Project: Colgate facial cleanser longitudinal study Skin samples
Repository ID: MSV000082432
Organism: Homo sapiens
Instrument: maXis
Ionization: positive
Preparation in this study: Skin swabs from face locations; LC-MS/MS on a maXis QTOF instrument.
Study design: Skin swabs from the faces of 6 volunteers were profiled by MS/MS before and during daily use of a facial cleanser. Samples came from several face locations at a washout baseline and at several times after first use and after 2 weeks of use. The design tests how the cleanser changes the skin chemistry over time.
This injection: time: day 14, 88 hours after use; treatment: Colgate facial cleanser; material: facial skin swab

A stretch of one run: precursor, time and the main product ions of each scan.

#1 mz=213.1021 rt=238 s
92.0530: 62; 93.0559: 41; 106.0754: 73; 136.1185: 42; 155.1458: 29; 177.1609: 19; 185.2025: 12; 195.1370: 20; 197.1129: 47; 213.1027: 1000

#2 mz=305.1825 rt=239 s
104.0725: 111; 108.0692: 153; 176.1418: 100; 184.1224: 69; 203.0888: 111; 213.1463: 165; 215.1241: 100; 216.1799: 75; 227.2049: 69; 241.0991: 100; 245.1515: 1000; 246.1585: 184; 271.1870: 111; 271.2239: 84

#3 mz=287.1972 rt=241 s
98.1004: 96; 115.0381: 100; 119.1064: 281; 121.0378: 89; 143.1154: 152; 175.1607: 142; 187.1175: 91; 217.0564: 83; 223.1631: 83; 239.1653: 113; 243.2136: 85; 251.1691: 77; 285.2857: 89; 287.1988: 1000

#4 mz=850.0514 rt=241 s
153.0924: 99; 159.0813: 109; 177.0884: 86; 211.1503: 78; 215.1422: 82; 229.1211: 97; 264.1657: 103; 275.1533: 80; 305.1735: 87; 471.9559: 117; 563.9573: 85; 807.9976: 1000; 808.9998: 199; 850.0453: 478

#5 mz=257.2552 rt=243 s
83.0833: 97; 89.0565: 95; 111.1105: 81; 163.0742: 317; 173.1347: 89; 198.0550: 87; 198.9570: 125; 212.2004: 1000; 213.1996: 78; 238.2201: 100; 239.1197: 118; 240.1365: 186; 255.1585: 100; 257.2556: 738

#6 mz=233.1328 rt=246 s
91.0530: 212; 101.0940: 110; 156.0870: 92; 175.0982: 84; 182.1185: 48; 191.0822: 164; 204.0872: 90; 205.1008: 140; 217.1446: 140; 218.1115: 246; 219.1118: 112; 233.1295: 1000

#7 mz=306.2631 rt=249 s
89.0569: 165; 110.0685: 192; 113.0575: 227; 113.0982: 167; 151.1014: 175; 187.1174: 232; 209.1331: 217; 214.2177: 349; 248.1641: 185; 250.1141: 150; 258.2381: 127; 289.1783: 194; 291.2176: 142; 306.2626: 1000

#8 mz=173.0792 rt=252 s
88.9494: 88; 95.0852: 109; 99.0061: 60; 99.0373: 169; 119.0831: 152; 131.9250: 69; 155.1083: 156; 173.0778: 1000

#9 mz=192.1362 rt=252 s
91.0544: 69; 119.0505: 77; 150.9554: 49; 175.1442: 113; 192.1400: 1000

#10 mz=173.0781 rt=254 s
127.0769: 196; 131.9264: 47; 173.0795: 1000

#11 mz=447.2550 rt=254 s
95.0829: 196; 97.0313: 204; 213.0929: 171; 233.0845: 199; 238.1429: 196; 252.1236: 162; 265.1445: 179; 289.1927: 202; 313.1594: 162; 331.1794: 162; 427.2521: 143; 444.2248: 148; 445.2506: 193; 447.2536: 1000

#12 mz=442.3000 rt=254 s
88.0412: 277; 121.0604: 262; 143.1096: 284; 167.1080: 220; 195.0728: 195; 203.1091: 209; 217.1243: 199; 252.1508: 192; 321.0761: 199; 327.2264: 202; 382.2002: 213; 385.2724: 241; 425.2758: 1000; 442.2982: 238

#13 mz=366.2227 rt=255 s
113.0582: 687; 121.0631: 557; 161.0192: 618; 162.0878: 461; 177.0910: 574; 230.1160: 461; 251.1163: 435; 291.1894: 1000; 293.2063: 739; 330.2292: 583; 332.1381: 443; 341.1765: 461; 348.2429: 531; 364.1841: 896

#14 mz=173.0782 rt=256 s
149.9402: 98; 173.0799: 1000

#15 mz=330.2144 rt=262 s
132.1020: 161; 135.1172: 152; 139.0788: 150; 149.0617: 380; 158.0658: 152; 158.0982: 177; 166.0529: 154; 182.0979: 273; 225.1076: 168; 235.1199: 172; 253.2180: 320; 314.2635: 179; 328.2492: 320; 330.2191: 1000

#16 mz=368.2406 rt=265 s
117.0928: 136; 151.1080: 112; 175.1172: 154; 181.1231: 154; 185.1235: 107; 191.1086: 114; 195.0940: 158; 211.0645: 229; 231.1709: 134; 246.1155: 107; 283.1128: 154; 326.1654: 128; 333.2063: 110; 368.2399: 1000

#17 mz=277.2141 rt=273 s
117.0661: 99; 120.0821: 172; 137.0969: 187; 149.0244: 500; 171.1382: 204; 184.0385: 144; 246.2306: 144; 259.2062: 201; 277.2136: 1000

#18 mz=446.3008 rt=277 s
101.0572: 85; 165.0974: 107; 183.1256: 90; 194.0916: 123; 219.1130: 113; 231.1185: 103; 245.0760: 91; 300.1992: 103; 365.2694: 112; 400.3081: 197; 427.2554: 242; 439.1231: 82; 444.2957: 104; 446.3027: 1000

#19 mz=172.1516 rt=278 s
116.0671: 321; 128.1069: 1000; 168.1366: 462; 169.1445: 519; 172.1521: 821

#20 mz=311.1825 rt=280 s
119.0894: 79; 165.0945: 69; 175.1313: 49; 202.9731: 59; 237.1590: 43; 251.1921: 49; 260.2011: 55; 272.0778: 75; 278.2578: 47; 291.1931: 54; 293.2090: 60; 294.1844: 57; 309.2059: 113; 311.1846: 1000

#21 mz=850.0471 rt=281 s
203.1019: 54; 237.1550: 53; 247.9356: 71; 253.1398: 53; 321.2317: 57; 425.1576: 62; 449.9548: 56; 523.9482: 61; 675.9675: 103; 677.9734: 83; 794.8922: 71; 807.9985: 1000; 808.9988: 127; 850.0505: 200

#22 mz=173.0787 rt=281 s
127.0757: 147; 149.9413: 194; 173.0760: 1000

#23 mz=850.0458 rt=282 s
133.1028: 68; 155.9786: 65; 214.9590: 65; 221.1358: 66; 228.8949: 68; 234.9632: 85; 259.1699: 65; 319.9307: 90; 563.9897: 100; 676.9819: 128; 677.0575: 65; 807.9999: 1000; 808.9966: 324; 850.0444: 370

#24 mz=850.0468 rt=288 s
99.0478: 55; 183.1214: 57; 230.0830: 57; 243.9380: 57; 245.9385: 66; 247.9370: 63; 362.2372: 54; 431.9407: 55; 543.9586: 94; 563.9654: 78; 675.9788: 90; 808.0029: 1000; 809.0038: 208; 850.0430: 291

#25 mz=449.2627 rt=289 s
121.0392: 114; 135.1142: 206; 162.0830: 135; 197.1372: 98; 211.0617: 118; 214.0811: 104; 259.1469: 114; 309.1632: 127; 329.2217: 96; 415.2852: 116; 423.2063: 127; 430.3182: 96; 447.2699: 150; 449.2641: 1000

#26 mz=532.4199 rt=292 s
95.0868: 65; 249.1241: 110; 250.2541: 73; 252.2713: 91; 262.2626: 64; 278.2490: 101; 280.2639: 536; 281.2705: 97; 298.2747: 281; 299.2821: 74; 315.1929: 58; 316.2851: 1000; 317.2852: 171; 318.1817: 69

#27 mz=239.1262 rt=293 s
223.2010: 11; 239.1272: 1000

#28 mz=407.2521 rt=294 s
111.0427: 36; 121.0390: 95; 133.0880: 33; 149.0524: 30; 171.1417: 120; 172.1367: 26; 205.1938: 26; 237.1427: 26; 262.2120: 26; 271.2317: 26; 329.1789: 32; 389.2447: 242; 390.2539: 42; 407.2532: 1000

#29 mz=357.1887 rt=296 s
102.0571: 182; 191.0999: 165; 239.1619: 209; 254.2439: 580; 255.2531: 287; 279.1982: 236; 322.2697: 160; 339.2334: 149; 340.2783: 219; 341.2407: 1000; 355.1994: 244; 355.2390: 160; 355.2869: 160; 357.1848: 750

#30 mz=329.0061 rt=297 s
98.9834: 1000; 99.0453: 223; 130.0554: 300; 158.0048: 153; 174.9935: 628; 175.0717: 160; 176.9848: 400; 251.0059: 311; 252.2132: 168; 252.9974: 549; 254.9982: 195; 313.2330: 184; 327.2180: 155; 329.0033: 162

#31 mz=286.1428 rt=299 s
103.1221: 36; 109.0959: 39; 171.0479: 41; 173.0941: 34; 176.0901: 50; 201.0549: 404; 202.0586: 171; 205.1972: 36; 225.2204: 39; 240.2286: 100; 241.2365: 60; 255.2293: 49; 269.2116: 45; 286.1404: 1000

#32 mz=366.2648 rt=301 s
93.0428: 77; 102.0591: 120; 110.0736: 69; 121.1003: 62; 156.0778: 169; 170.0820: 119; 192.1352: 69; 210.1133: 61; 253.0384: 57; 298.2047: 64; 306.2482: 74; 348.2530: 354; 349.2550: 128; 366.2685: 1000

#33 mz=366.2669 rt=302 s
81.0731: 24; 95.0569: 20; 110.0715: 285; 111.0729: 39; 156.0761: 194; 157.0762: 45; 170.0827: 56; 210.1077: 30; 306.2527: 27; 320.1437: 20; 348.2545: 377; 349.2552: 81; 364.2217: 28; 366.2700: 1000

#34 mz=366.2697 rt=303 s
110.0710: 61; 136.1129: 14; 148.1198: 13; 156.0761: 152; 170.0811: 25; 171.1336: 44; 210.1206: 17; 280.1940: 29; 320.2718: 13; 321.2773: 24; 348.2520: 343; 349.2581: 56; 364.2348: 14; 366.2703: 1000

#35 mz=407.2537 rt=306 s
135.0580: 31; 167.0849: 39; 171.1331: 56; 223.2056: 30; 227.1485: 48; 273.2115: 42; 298.1812: 34; 309.1637: 47; 324.0288: 33; 329.7331: 50; 389.2408: 119; 390.2321: 40; 405.2729: 29; 407.2535: 1000

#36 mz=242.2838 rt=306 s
89.0537: 173; 92.0586: 140; 96.0838: 128; 100.0868: 209; 165.1683: 124; 166.1616: 145; 177.1548: 133; 195.1381: 161; 196.1366: 102; 206.1838: 90; 208.1782: 138; 225.0862: 166; 242.2873: 1000

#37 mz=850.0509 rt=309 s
103.0459: 79; 171.1453: 76; 227.9215: 66; 234.9608: 76; 256.9674: 80; 289.1362: 75; 340.9424: 62; 448.1639: 64; 489.1382: 63; 675.9749: 171; 808.0011: 1000; 809.0060: 199; 848.5165: 63; 850.0561: 201

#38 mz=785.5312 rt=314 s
268.2632: 1000; 269.2664: 177; 371.3261: 766; 372.3288: 190; 373.3319: 31

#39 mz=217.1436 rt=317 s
97.1057: 873; 171.0956: 218; 203.1244: 1000

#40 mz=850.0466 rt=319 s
245.9372: 61; 268.9258: 46; 282.9567: 30; 339.9358: 30; 357.9414: 29; 359.9416: 33; 431.9379: 34; 543.9608: 52; 563.9786: 42; 675.9812: 96; 676.9742: 51; 808.0004: 1000; 809.0077: 170; 850.0474: 442

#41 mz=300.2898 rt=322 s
95.0805: 117; 204.1797: 124; 235.1146: 124; 235.1999: 122; 251.2538: 107; 264.2746: 139; 268.2602: 385; 269.2657: 192; 272.2272: 129; 280.2565: 170; 281.2386: 139; 282.2832: 372; 298.3095: 158; 300.2928: 1000

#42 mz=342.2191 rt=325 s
111.1150: 373; 119.0863: 351; 134.1059: 269; 171.0034: 321; 248.1909: 340; 254.2524: 272; 278.2962: 258; 291.2742: 384; 306.2763: 313; 308.2935: 1000; 322.2722: 433; 340.1141: 284; 340.2822: 410; 342.2194: 272

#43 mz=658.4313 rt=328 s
171.1439: 261; 183.0617: 200; 206.1592: 185; 263.2414: 171; 265.2536: 164; 308.3058: 333; 326.1650: 169; 326.3047: 288; 337.1002: 200; 344.3183: 1000; 345.3283: 401; 363.2116: 227; 457.2043: 176; 656.4050: 173

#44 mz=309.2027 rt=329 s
107.0870: 64; 121.1018: 63; 141.1342: 84; 150.1380: 70; 165.0901: 41; 187.1121: 37; 207.0606: 61; 214.1673: 40; 247.1292: 35; 251.1038: 79; 275.2054: 41; 293.2108: 118; 307.2169: 48; 309.2014: 1000

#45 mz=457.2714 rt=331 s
93.0707: 173; 111.1134: 136; 124.0918: 192; 193.0943: 133; 223.0689: 181; 253.1471: 160; 271.2043: 154; 307.1865: 138; 366.2200: 133; 370.1895: 223; 395.2540: 168; 441.2903: 133; 455.3157: 364; 457.2697: 1000

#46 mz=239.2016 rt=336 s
97.1021: 880; 109.0985: 973; 111.0792: 1000; 157.1196: 813; 185.1519: 720; 203.1748: 320; 205.1917: 933; 223.2088: 480

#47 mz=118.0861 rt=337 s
91.2069: 45; 118.0879: 1000

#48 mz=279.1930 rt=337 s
97.1021: 172; 149.1394: 143; 150.0259: 168; 155.1055: 145; 233.1347: 81; 257.0959: 78; 261.2324: 110; 263.1954: 121; 277.2209: 123; 279.1919: 1000

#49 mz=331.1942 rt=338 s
99.0410: 766; 106.0508: 916; 143.0717: 860; 155.1034: 691; 170.1248: 654; 191.1753: 701; 207.1293: 589; 278.2841: 477; 279.2285: 607; 294.2412: 495; 313.1794: 962; 314.3057: 598; 315.2380: 804; 329.2211: 1000

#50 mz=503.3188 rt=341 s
92.0197: 44; 109.1026: 37; 113.0595: 36; 173.1331: 26; 199.1653: 52; 200.1704: 28; 217.1944: 24; 245.1749: 27; 271.2233: 29; 295.2326: 36; 331.1743: 28; 359.2125: 30; 458.3437: 29; 503.3196: 1000

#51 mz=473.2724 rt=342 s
127.1090: 104; 159.1089: 154; 199.1680: 227; 234.1899: 104; 236.1487: 438; 248.1265: 112; 248.1553: 108; 255.2015: 104; 305.2050: 108; 357.2316: 129; 428.1770: 119; 440.7621: 218; 471.2988: 258; 473.2655: 1000

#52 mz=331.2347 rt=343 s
103.0464: 88; 111.1157: 81; 133.0887: 79; 165.1149: 97; 253.2100: 209; 255.2316: 90; 271.2062: 1000; 272.2214: 268; 297.2474: 95; 313.1862: 80; 315.2336: 91; 315.2817: 85; 329.2072: 139; 331.2365: 150

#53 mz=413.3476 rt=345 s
112.0892: 106; 133.0616: 224; 158.0959: 103; 175.1131: 224; 204.1556: 99; 263.1673: 115; 281.1338: 370; 291.1636: 99; 296.2912: 127; 353.2812: 110; 354.2942: 110; 395.2838: 176; 396.3158: 163; 413.3451: 1000

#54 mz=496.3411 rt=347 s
153.1324: 278; 166.1620: 224; 184.0739: 1000; 187.1671: 147; 189.1650: 191; 209.0458: 157; 283.1164: 142; 325.1371: 139; 360.2846: 142; 415.3071: 289; 416.3093: 157; 432.2779: 137; 494.3061: 183; 496.3479: 526

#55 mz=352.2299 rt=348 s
168.1043: 206; 173.9994: 206; 175.1481: 504; 177.1081: 139; 181.1599: 188; 185.9985: 154; 201.1287: 168; 219.1609: 223; 233.1931: 165; 261.2099: 159; 331.3131: 156; 332.2186: 139; 335.2198: 168; 352.2311: 1000

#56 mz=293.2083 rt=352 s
95.0515: 76; 101.0478: 93; 109.0967: 61; 114.0658: 43; 166.0881: 65; 235.2000: 68; 248.1318: 46; 271.1002: 62; 272.1024: 63; 275.2045: 44; 276.2007: 75; 291.1877: 157; 291.2538: 53; 293.2075: 1000

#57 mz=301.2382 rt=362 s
97.0662: 201; 111.0771: 177; 111.1200: 212; 121.1040: 296; 127.1104: 161; 139.1118: 294; 191.1771: 1000; 209.1890: 629; 221.2261: 198; 227.2010: 344; 237.0840: 172; 245.2245: 164; 283.2308: 320; 301.2418: 629

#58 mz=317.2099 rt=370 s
100.0862: 208; 126.0601: 125; 137.0933: 214; 151.1139: 125; 189.1290: 169; 204.1846: 115; 262.0980: 107; 264.2361: 117; 281.1354: 128; 293.1146: 115; 299.2552: 151; 315.1261: 138; 315.1874: 107; 317.2056: 1000

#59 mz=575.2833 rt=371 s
167.1079: 10; 239.0875: 19; 293.2079: 22; 305.2118: 13; 306.2085: 10; 319.1648: 10; 365.1309: 10; 370.2391: 12; 455.3332: 49; 456.3390: 15; 471.3312: 13; 495.3271: 32; 573.4021: 13; 575.2824: 1000

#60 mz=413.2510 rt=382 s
89.0633: 22; 122.1046: 29; 151.0945: 26; 159.1244: 22; 171.1145: 21; 231.0773: 21; 251.2332: 36; 270.2470: 21; 333.3060: 154; 334.3030: 36; 344.9601: 24; 354.3274: 20; 411.2215: 23; 413.2501: 1000

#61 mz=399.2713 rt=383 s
85.0269: 222; 111.0799: 115; 116.0661: 129; 129.0581: 95; 132.0633: 77; 242.1791: 66; 278.1116: 71; 285.1053: 74; 297.2951: 100; 326.2237: 74; 341.2715: 81; 359.2204: 74; 397.2741: 129; 399.2699: 1000

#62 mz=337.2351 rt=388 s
99.0795: 28; 99.1150: 41; 164.9799: 26; 187.1471: 42; 193.1537: 23; 198.1046: 31; 226.0461: 28; 239.0208: 28; 263.0838: 24; 293.1148: 34; 295.0597: 27; 335.2117: 48; 335.3023: 26; 337.2326: 1000

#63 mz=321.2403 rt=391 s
95.0900: 27; 107.0718: 23; 161.1416: 26; 166.0600: 23; 171.1037: 23; 217.1533: 23; 271.1221: 22; 285.2355: 28; 286.2543: 31; 299.1325: 119; 300.1294: 21; 305.2810: 23; 319.2244: 304; 321.2385: 1000

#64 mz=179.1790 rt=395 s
83.0831: 231; 95.0847: 408; 96.0920: 146; 109.0993: 280; 123.1160: 516; 137.1306: 172; 139.1047: 31; 179.1826: 1000

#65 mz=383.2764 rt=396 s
90.0563: 109; 135.1140: 105; 137.0999: 152; 151.0790: 111; 179.1060: 115; 224.1207: 186; 313.2139: 130; 324.2568: 130; 342.2908: 109; 349.1685: 124; 381.2126: 107; 381.2501: 233; 381.3203: 133; 383.2755: 1000

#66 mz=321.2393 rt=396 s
113.0915: 21; 151.0986: 26; 165.1393: 25; 209.1508: 30; 247.1593: 32; 277.2193: 48; 279.2344: 27; 287.2326: 28; 297.1266: 40; 299.1293: 145; 301.2466: 21; 305.2480: 70; 319.2248: 194; 321.2368: 1000

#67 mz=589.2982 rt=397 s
87.0417: 41; 89.0573: 35; 191.1022: 36; 293.2055: 37; 294.2104: 33; 295.1893: 47; 299.1307: 37; 319.2270: 57; 321.2368: 104; 322.2411: 32; 469.3572: 66; 509.4106: 64; 587.3877: 46; 589.2973: 1000

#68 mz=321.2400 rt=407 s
95.0458: 19; 107.0680: 24; 113.0250: 24; 145.0848: 20; 151.0962: 36; 151.1125: 18; 199.1659: 18; 201.1464: 19; 219.2094: 27; 273.1486: 19; 299.1245: 24; 301.2720: 28; 319.2239: 34; 321.2384: 1000

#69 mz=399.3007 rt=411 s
91.0519: 33; 100.0760: 34; 107.0835: 32; 125.0999: 43; 187.1082: 34; 189.1666: 37; 269.2110: 33; 297.1691: 42; 332.1703: 42; 339.2631: 805; 340.2656: 168; 381.3570: 33; 397.2917: 334; 399.3066: 1000

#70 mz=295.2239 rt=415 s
95.0844: 359; 109.0987: 66; 123.1152: 161; 163.1528: 63; 191.1768: 63; 231.1809: 78; 233.1898: 62; 243.0827: 72; 249.1793: 59; 251.2053: 234; 265.2207: 91; 278.2087: 63; 293.2388: 78; 295.2230: 1000

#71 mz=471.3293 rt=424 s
109.0986: 98; 123.1177: 51; 147.0844: 47; 168.0997: 50; 177.1610: 64; 187.1447: 48; 203.1288: 47; 213.1607: 57; 215.1280: 48; 216.1274: 51; 325.2062: 78; 366.2484: 49; 469.3279: 122; 471.3317: 1000

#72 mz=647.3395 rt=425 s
195.0616: 10; 239.0809: 9; 307.2244: 11; 347.2538: 34; 348.2537: 10; 527.3922: 101; 528.4031: 14; 543.3915: 11; 567.4471: 31; 568.3939: 10; 568.4452: 19; 644.4081: 9; 645.3978: 9; 647.3392: 1000

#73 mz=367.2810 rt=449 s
120.0789: 21; 124.0501: 22; 188.1437: 17; 215.1776: 17; 259.2452: 28; 261.2589: 22; 269.1883: 16; 324.1705: 16; 331.2277: 26; 343.1848: 18; 365.1377: 35; 365.2346: 17; 365.3188: 19; 367.2814: 1000

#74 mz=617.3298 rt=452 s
179.1502: 10; 230.0802: 9; 239.0853: 13; 265.1060: 9; 347.2456: 9; 497.3819: 69; 498.3754: 15; 537.3907: 9; 537.4327: 31; 538.3831: 14; 579.3959: 15; 614.4185: 11; 615.3708: 10; 617.3301: 1000

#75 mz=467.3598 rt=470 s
407.3281: 1000; 408.3322: 294; 409.3373: 29; 427.3344: 25; 465.3391: 231; 467.3604: 736

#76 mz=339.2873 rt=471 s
85.1015: 258; 95.0788: 206; 111.1183: 197; 174.9879: 219; 179.1416: 184; 181.1611: 232; 237.1764: 248; 279.2366: 187; 294.2098: 210; 307.2573: 210; 337.1023: 1000; 337.1643: 294; 337.2267: 310; 337.2863: 206

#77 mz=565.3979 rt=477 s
95.0617: 34; 121.0384: 33; 122.1039: 32; 256.2604: 36; 411.2591: 31; 479.3199: 45; 485.3875: 92; 529.3793: 51; 530.3867: 39; 547.3912: 464; 548.3943: 260; 549.4011: 43; 563.4219: 74; 565.4003: 1000

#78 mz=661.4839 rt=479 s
95.0848: 87; 101.0969: 173; 148.0648: 92; 175.1420: 155; 233.1752: 125; 335.1169: 82; 335.2721: 94; 337.1080: 94; 347.1729: 108; 455.3724: 100; 619.4432: 84; 659.4391: 282; 659.4726: 237; 661.4800: 1000

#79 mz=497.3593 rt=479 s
257.2746: 91; 280.2657: 104; 311.2678: 85; 381.2782: 142; 382.2940: 98; 383.2855: 96; 395.2896: 97; 419.3743: 298; 439.3260: 173; 462.4386: 132; 480.4417: 254; 481.4494: 100; 495.3399: 344; 497.3576: 1000

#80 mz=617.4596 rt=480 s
175.1139: 44; 202.1142: 30; 227.1946: 28; 267.1862: 28; 293.2160: 27; 317.1752: 38; 333.2047: 45; 348.2448: 36; 371.1658: 33; 614.5264: 29; 615.4020: 151; 615.4499: 67; 615.5013: 28; 617.4579: 1000

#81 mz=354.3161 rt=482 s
83.0872: 196; 95.0197: 235; 102.0367: 168; 131.0860: 163; 140.0190: 188; 148.0779: 193; 165.0860: 210; 193.1513: 157; 255.2286: 160; 281.1404: 160; 315.1661: 207; 331.3025: 865; 352.1832: 171; 354.3170: 1000

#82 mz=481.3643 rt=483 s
101.0715: 25; 144.1021: 25; 147.0953: 25; 173.1565: 33; 239.1521: 44; 269.2202: 34; 311.2993: 37; 443.3569: 29; 463.4008: 272; 464.4003: 122; 478.3572: 29; 479.2677: 53; 479.3489: 145; 481.3644: 1000

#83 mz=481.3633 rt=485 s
115.1088: 67; 125.0983: 74; 135.1202: 48; 173.1506: 98; 175.1295: 48; 188.0162: 49; 215.1283: 48; 224.0942: 51; 234.1603: 57; 293.2256: 56; 341.2878: 49; 465.3683: 63; 479.3455: 226; 481.3608: 1000

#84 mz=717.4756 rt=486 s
173.1163: 20; 190.9094: 21; 263.2063: 20; 282.2013: 20; 291.1591: 19; 437.2029: 31; 451.2100: 24; 599.4451: 28; 659.4594: 83; 660.4631: 20; 702.4961: 24; 714.5590: 24; 715.5086: 42; 717.4733: 1000

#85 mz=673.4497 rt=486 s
93.0713: 10; 149.0925: 10; 161.1273: 10; 283.1131: 10; 305.1659: 10; 311.2957: 13; 389.1815: 13; 407.1895: 38; 555.4366: 12; 556.4299: 16; 615.4438: 81; 616.4432: 44; 671.4670: 25; 673.4490: 1000

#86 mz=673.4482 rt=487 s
115.0726: 34; 186.0945: 34; 199.1007: 34; 223.0940: 35; 226.2731: 36; 283.1738: 35; 283.2860: 38; 331.2256: 32; 389.1679: 38; 555.4308: 34; 615.4528: 32; 669.9446: 39; 671.5103: 47; 673.4467: 1000

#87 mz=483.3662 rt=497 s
151.1131: 36; 179.1797: 41; 199.1111: 38; 213.1829: 41; 231.1396: 31; 311.1420: 41; 364.2602: 36; 420.3622: 36; 423.3644: 66; 424.3628: 36; 481.2707: 51; 481.2956: 61; 481.3623: 767; 483.3604: 1000

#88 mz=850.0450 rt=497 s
245.9341: 74; 254.9860: 67; 299.9204: 69; 333.1650: 63; 523.9435: 115; 563.9608: 105; 567.2838: 65; 655.9847: 66; 675.9936: 255; 807.9977: 1000; 808.9998: 173; 810.0125: 72; 847.5669: 205; 850.0377: 353

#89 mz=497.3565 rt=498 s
123.0430: 284; 183.1001: 525; 205.1572: 130; 217.1431: 108; 229.1905: 106; 244.1597: 138; 338.2540: 257; 351.2619: 123; 384.3822: 136; 439.3170: 114; 494.3541: 138; 494.5558: 151; 495.3458: 556; 497.3533: 1000

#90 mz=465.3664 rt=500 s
153.0506: 143; 157.1263: 104; 185.1199: 139; 188.1083: 130; 193.1219: 128; 209.1197: 124; 214.1873: 154; 251.1975: 104; 281.1059: 87; 322.2637: 128; 449.3703: 102; 463.3144: 109; 463.3512: 295; 465.3718: 1000

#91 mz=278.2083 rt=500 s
150.0535: 797; 166.0908: 906; 205.0962: 622; 221.1176: 1000; 233.1208: 459; 260.2471: 500; 262.2499: 351
